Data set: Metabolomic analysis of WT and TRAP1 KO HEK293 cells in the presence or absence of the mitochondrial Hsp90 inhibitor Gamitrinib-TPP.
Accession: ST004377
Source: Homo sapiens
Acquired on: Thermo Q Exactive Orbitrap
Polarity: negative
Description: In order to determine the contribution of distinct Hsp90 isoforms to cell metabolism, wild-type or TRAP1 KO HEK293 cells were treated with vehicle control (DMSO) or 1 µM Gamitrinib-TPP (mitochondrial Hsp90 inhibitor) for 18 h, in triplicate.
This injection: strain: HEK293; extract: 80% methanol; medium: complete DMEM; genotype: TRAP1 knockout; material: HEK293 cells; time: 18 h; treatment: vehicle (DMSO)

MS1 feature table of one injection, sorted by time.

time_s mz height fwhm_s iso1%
1009 174.988 2.5e4 16 -
1009 136.936 2.4e4 10 -
1010 233.924 9.9e4 74 -
1010 370.869 9.4e4 116 27
1010 234.922 5.7e4 76 -
1010 302.001 3.9e4 62 -
1010 95.980 2.9e4 122 -
1010 294.881 2.9e4 45 -
1010 314.888 2.8e4 39 -
1010 236.911 2.8e4 56 -
1010 312.900 2.6e4 47 -
1012 176.895 2.4e4 17 -
1013 141.012 3.7e4 26 -
1013 172.950 3.6e4 48 -
1013 248.973 2.7e4 35 -
1014 173.046 3.3e4 138 -
1016 141.023 3.9e4 16 -
1016 172.966 3.5e4 25 -
1016 104.035 3.1e4 182 -
1016 152.072 2.7e4 13 -
1016 343.064 2.5e4 46 -
1016 252.884 2.5e4 70 -
1017 131.083 1.8e5 31 -
1017 442.873 2.8e4 23 -
1017 144.981 2.4e4 52 -
1018 271.082 1.1e5 27 -
1018 375.067 5.3e4 27 -
1018 174.102 4.4e4 26 -
1018 347.919 3.7e4 108 -
1018 155.009 3.4e4 47 -
1018 209.081 2.5e4 17 -
1019 293.064 1.1e5 29 -
1019 237.125 8.3e4 250 -
1019 337.111 8.1e4 30 -
1019 391.041 3.7e4 29 -
1019 419.114 2.9e4 29 -
1021 231.063 3.3e4 33 -
1021 413.023 2.6e4 16 -
1022 156.078 2.6e4 29 -
1023 277.090 3.1e4 25 -
1025 347.070 4.7e4 27 -
1026 396.866 3.6e4 39 -
1026 254.883 3.3e4 113 -
1026 312.823 2.7e4 16 -
1027 161.036 2.7e4 100 -
1027 209.009 2.6e4 18 -
1027 170.082 2.6e4 38 -
1027 254.929 2.4e4 42 -
1029 103.004 2.6e4 7 -
1031 141.013 3.7e4 18 -
1032 194.902 1.1e5 16 -
1036 164.036 3.1e4 262 -
1036 312.823 3.0e4 106 -
1039 110.025 1.4e5 499 -
1039 96.988 3.2e4 262 -
1039 260.910 2.7e4 58 -
1039 71.014 2.7e4 147 -
1040 502.014 9.4e4 21 27
1040 194.896 6.5e4 16 -
1040 216.052 4.5e4 20 -
1040 182.046 2.4e4 13 -
1042 196.895 2.9e5 48 -
1042 270.889 1.3e5 30 -
1042 274.873 1.3e5 38 -
1042 155.009 3.2e4 45 -
1042 119.039 3.0e4 14 -
1042 499.960 2.7e4 9 -
1042 99.925 2.7e4 22 -
1043 320.082 7.2e4 17 -
1043 424.049 5.7e4 17 -
1043 80.018 3.3e4 16 -
1043 641.138 3.0e4 9 -
1043 140.047 2.8e4 186 -
1043 423.040 2.7e4 17 -
1043 217.854 2.6e4 17 -
1043 380.029 2.5e4 10 -
1043 239.140 2.4e4 37 -
1044 240.052 2.3e5 20 14
1044 364.027 1.5e5 16 17
1044 462.004 1.1e5 17 -
1044 358.019 6.6e4 17 -
1044 100.986 4.2e4 261 -
1044 316.889 4.1e4 43 -
1044 173.009 2.5e4 39 -
1044 185.155 2.5e4 82 -
1046 274.881 2.0e5 31 -
1046 216.854 1.0e5 20 -
1046 440.022 8.6e4 16 -
1046 197.903 6.2e4 28 -
1046 134.895 6.0e4 25 -
1046 418.040 5.9e4 14 -
1046 151.051 3.6e4 232 -
1046 193.911 3.5e4 29 -
1046 136.015 2.9e4 110 -
1046 380.001 2.9e4 14 -
1046 122.033 2.6e4 62 -
1047 419.988 2.9e5 13 21
1047 424.036 9.3e4 20 -
1047 386.009 5.4e4 17 -
1047 446.030 4.1e4 18 -
1047 501.017 2.7e4 14 -
1047 166.051 2.6e4 29 -
1048 114.934 1.4e5 38 -
1048 99.009 9.9e4 94 -
1048 118.927 8.4e4 38 -
1048 483.986 7.8e4 18 -
1048 194.915 7.4e4 35 -
1048 320.078 6.8e4 17 -
1048 135.032 4.4e4 41 -
1048 190.015 3.5e4 275 -
1048 505.967 3.5e4 14 -
1048 468.011 3.1e4 14 -
1048 149.061 2.9e4 242 -
1049 194.897 7.8e4 21 -
1049 194.913 6.0e4 18 -
1049 197.895 4.4e4 48 -
1049 172.062 4.0e4 100 -
1049 141.023 3.3e4 22 -
1049 159.103 3.1e4 253 -
1049 76.970 3.0e4 33 -
1049 356.898 2.8e4 42 -
1049 155.035 2.7e4 175 -
1049 119.039 2.6e4 16 -
1049 138.971 2.5e4 64 -
1051 196.910 1.4e5 39 -
1051 351.861 1.0e5 43 -
1051 428.838 7.2e4 67 -
1051 141.011 4.4e4 37 -
1051 176.895 4.0e4 37 -
1051 152.047 4.0e4 73 -
1051 158.989 3.1e4 327 -
1051 136.008 3.0e4 174 -
1051 197.910 3.0e4 25 -
1051 224.024 2.4e4 123 -
1052 352.859 5.2e4 41 -
1052 194.834 2.6e4 17 -
1053 194.899 6.6e4 14 -
1053 98.967 5.0e4 206 -
1053 95.980 3.0e4 99 -
1053 446.848 2.8e4 25 -
1053 290.894 2.6e4 34 -
1055 173.046 2.8e4 110 -
1057 258.921 5.8e4 157 -
1059 364.961 9.3e4 230 -
1059 338.897 4.5e4 92 -
1059 132.954 3.1e4 322 -
1059 143.992 2.4e4 86 -
1060 155.009 3.6e4 24 -
1060 89.027 2.5e4 28 -
1061 103.004 2.5e4 103 -
1064 302.001 5.8e4 22 -
1067 112.937 3.2e5 20 -
1067 118.970 4.2e4 219 -
1067 430.836 2.8e4 78 -
1067 313.931 2.6e4 11 -
1067 254.929 2.5e4 19 -
1068 139.040 3.2e4 280 -
1069 141.011 4.3e4 29 -
1069 270.942 3.4e4 42 -
1069 310.957 2.8e4 89 -
1071 336.899 2.2e5 145 -
1071 314.888 2.9e4 79 -
1072 446.965 4.3e4 110 -
1072 159.030 2.5e4 82 -
1073 76.970 3.2e4 59 -
1073 371.869 3.1e4 81 -
1073 187.516 2.6e4 22 -
1075 418.902 4.0e4 115 -
1075 161.036 3.0e4 89 -
1075 155.021 2.5e4 5 -
1075 239.140 2.5e4 20 -
1076 314.928 3.6e4 108 -
1076 307.080 2.6e4 95 -
1077 340.924 5.4e4 113 -
1077 200.912 2.8e4 36 -
1077 205.072 2.7e4 92 -
1078 254.961 1.3e5 223 -
1078 283.029 2.6e4 83 -
1078 275.935 2.6e4 57 -
1080 348.912 1.2e5 81 17
1080 360.935 3.7e4 242 -
1080 294.880 2.7e4 64 -
1081 312.892 2.7e5 82 -
1081 370.869 1.2e5 83 -
1081 233.979 1.0e5 92 -
1081 196.976 9.7e4 16 -
1081 414.876 6.4e4 82 23
1081 426.890 4.6e4 79 -
1081 141.013 4.0e4 16 -
1081 172.965 3.4e4 61 -
1081 119.039 2.9e4 25 -
1082 139.938 3.2e4 81 -
1084 220.945 2.7e4 87 -
1084 170.082 2.4e4 94 -
1085 172.950 3.7e4 70 -
1085 89.022 2.4e4 32 -
1086 140.995 2.8e4 155 -
1086 352.938 2.4e4 36 -
1088 253.924 9.5e4 85 -
1088 160.062 2.4e4 64 -
